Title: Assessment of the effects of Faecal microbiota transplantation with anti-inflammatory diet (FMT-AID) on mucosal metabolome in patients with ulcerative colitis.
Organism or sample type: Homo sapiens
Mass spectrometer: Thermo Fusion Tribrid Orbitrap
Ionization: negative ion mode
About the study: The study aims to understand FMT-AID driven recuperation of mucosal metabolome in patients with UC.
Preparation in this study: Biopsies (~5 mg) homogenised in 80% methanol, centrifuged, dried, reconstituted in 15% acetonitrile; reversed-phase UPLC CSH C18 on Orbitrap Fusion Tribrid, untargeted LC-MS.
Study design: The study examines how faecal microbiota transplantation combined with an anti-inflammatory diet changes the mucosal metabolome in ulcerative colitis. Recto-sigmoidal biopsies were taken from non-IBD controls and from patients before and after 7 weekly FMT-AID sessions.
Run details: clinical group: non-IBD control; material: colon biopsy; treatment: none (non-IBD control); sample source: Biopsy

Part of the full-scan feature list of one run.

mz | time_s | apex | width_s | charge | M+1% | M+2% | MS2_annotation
506.2873 | 694 | 3.3e5 | 7 | 1 | 24 | - |
462.3002 | 698 | 3.1e7 | 10 | 1 | 25 | 4 | C23H45NO6P-
568.3629 | 698 | 8.8e5 | 9 | 1 | 27 | 5 |
443.2483 | 698 | 5.3e5 | 10 | 1 | 26 | 8 | C23H39O6S-
562.2252 | 698 | 4.4e5 | 10 | 1 | 30 | 4 |
530.2873 | 699 | 1.2e6 | 12 | 1 | 25 | 4 |
115.9208 | 701 | 6.0e6 | 9 | 1 | 11 | - |
480.3101 | 701 | 5.1e6 | 9 | 1 | 25 | 3 |
130.9441 | 701 | 2.7e6 | 12 | - | - | - |
492.3102 | 701 | 3.8e5 | 9 | 1 | 24 | - |
253.2176 | 703 | 4.6e5 | 10 | 1 | 16 | - |
131.9442 | 703 | 3.2e5 | 50 | - | - | - |
115.9207 | 705 | 6.7e6 | 33 | 1 | 10 | 3 |
307.2647 | 705 | 4.5e5 | 10 | 1 | 21 | - |
130.9440 | 706 | 2.7e6 | 26 | - | - | - |
100.9335 | 706 | 2.4e6 | 25 | - | - | - |
112.9856 | 706 | 1.2e6 | 23 | - | - | - | C2F3O2-
540.3315 | 706 | 3.9e5 | 12 | 1 | 26 | 20 |
450.2998 | 708 | 6.4e6 | 12 | 1 | 24 | 3 | C22H45NO6P-
552.3679 | 708 | 1.4e6 | 10 | 1 | 29 | 4 |
132.9233 | 708 | 7.3e5 | 56 | - | - | - |
518.2871 | 708 | 4.1e5 | 12 | 1 | 20 | - |
113.9262 | 708 | 3.4e5 | 56 | - | - | - |
100.9334 | 712 | 2.4e6 | 15 | - | - | - |
230.9969 | 713 | 2.1e6 | 33 | 1 | 9 | 4 | C8H7O6S-
464.3150 | 713 | 1.6e6 | 14 | 1 | 25 | 3 |
259.0284 | 713 | 8.7e5 | 43 | 1 | 9 | 4 |
172.9913 | 713 | 3.7e5 | 29 | 1 | 7 | 5 | C6H5O4S-
174.9559 | 722 | 1.7e6 | 71 | - | - | - |
100.9335 | 723 | 1.8e6 | 7 | - | - | - |
116.9280 | 725 | 3.8e6 | 11 | 1 | 12 | 3 |
134.8944 | 725 | 7.3e5 | 26 | - | - | - |
144.9232 | 725 | 7.2e5 | 40 | - | - | - |
146.9657 | 727 | 8.3e5 | 42 | - | - | - |
112.9855 | 729 | 1.8e6 | 19 | 1 | 2 | - | C2F3O2-
197.8078 | 729 | 8.0e5 | 30 | - | - | - |
242.9436 | 729 | 3.4e5 | 54 | - | - | - |
170.8707 | 734 | 5.7e5 | 5 | - | - | - |
158.9784 | 734 | 4.5e5 | 64 | 1 | 12 | 19 |
225.0616 | 734 | 4.2e5 | 30 | 1 | 6 | - | C7H13O8-
187.8609 | 734 | 4.1e5 | 5 | - | - | - |
172.8678 | 734 | 3.9e5 | 5 | - | - | - |
126.8809 | 734 | 3.8e5 | 5 | - | - | - |
116.9281 | 739 | 3.7e6 | 25 | - | - | - |
112.9855 | 745 | 1.8e6 | 21 | - | - | - | C2F3O2-
91.0035 | 748 | 1.4e6 | 14 | - | - | - |
205.8396 | 748 | 6.3e5 | 19 | - | - | - |
255.8223 | 748 | 5.4e5 | 28 | - | - | - |
91.0035 | 751 | 1.4e6 | 12 | - | - | - |
160.8421 | 755 | 1.6e6 | 16 | - | - | - |
162.8390 | 755 | 1.5e6 | 31 | 1 | 2 | 32 |
134.8652 | 755 | 1.2e6 | 47 | - | - | - |
132.8677 | 755 | 1.1e6 | 47 | - | - | - |
190.9285 | 755 | 1.0e6 | 28 | 1 | 2 | - |
146.9385 | 755 | 5.6e5 | 28 | - | - | - |
170.8708 | 755 | 5.0e5 | 17 | - | - | - |
187.8611 | 755 | 5.0e5 | 19 | - | - | - |
136.8628 | 755 | 4.2e5 | 40 | - | - | - |
180.8996 | 755 | 4.0e5 | 26 | - | - | - |
172.8678 | 755 | 3.2e5 | 17 | - | - | - |
116.9283 | 757 | 2.3e6 | 9 | - | - | - |
255.8225 | 758 | 6.7e5 | 10 | - | - | - |
116.9284 | 762 | 2.3e6 | 9 | - | - | - |
112.9855 | 764 | 1.3e6 | 16 | - | - | - | C2F3O2-
197.8080 | 764 | 8.9e5 | 7 | - | - | - |
116.9284 | 767 | 2.3e6 | 9 | - | - | - |
91.0036 | 767 | 1.5e6 | 12 | - | - | - |
91.0035 | 774 | 1.6e6 | 14 | - | - | - |
255.8226 | 778 | 8.8e5 | 19 | - | - | - |
205.8399 | 779 | 1.2e6 | 35 | 1 | 1 | 96 |
235.9262 | 779 | 9.9e5 | 38 | - | - | - |
209.8338 | 781 | 3.8e5 | 54 | - | - | - |
195.8111 | 783 | 9.0e5 | 31 | - | - | - |
255.8224 | 783 | 8.9e5 | 26 | - | - | - |
257.8194 | 783 | 8.7e5 | 63 | - | - | - |
199.8050 | 783 | 5.3e5 | 47 | - | - | - |
197.8080 | 784 | 1.1e6 | 35 | - | - | - |
91.0035 | 799 | 1.6e6 | 21 | - | - | - |
89.0243 | 802 | 8.7e5 | 10 | - | - | - |
134.8652 | 805 | 6.9e5 | 7 | - | - | - |
187.8611 | 805 | 4.7e5 | 7 | - | - | - |
91.0036 | 812 | 2.2e6 | 21 | - | - | - |
89.0244 | 814 | 1.2e6 | 10 | - | - | - |
116.9283 | 823 | 2.7e6 | 30 | - | - | - |
89.0243 | 823 | 1.4e6 | 23 | - | - | - |
207.9313 | 826 | 9.0e5 | 21 | - | - | - |
91.0035 | 833 | 2.1e6 | 10 | - | - | - |
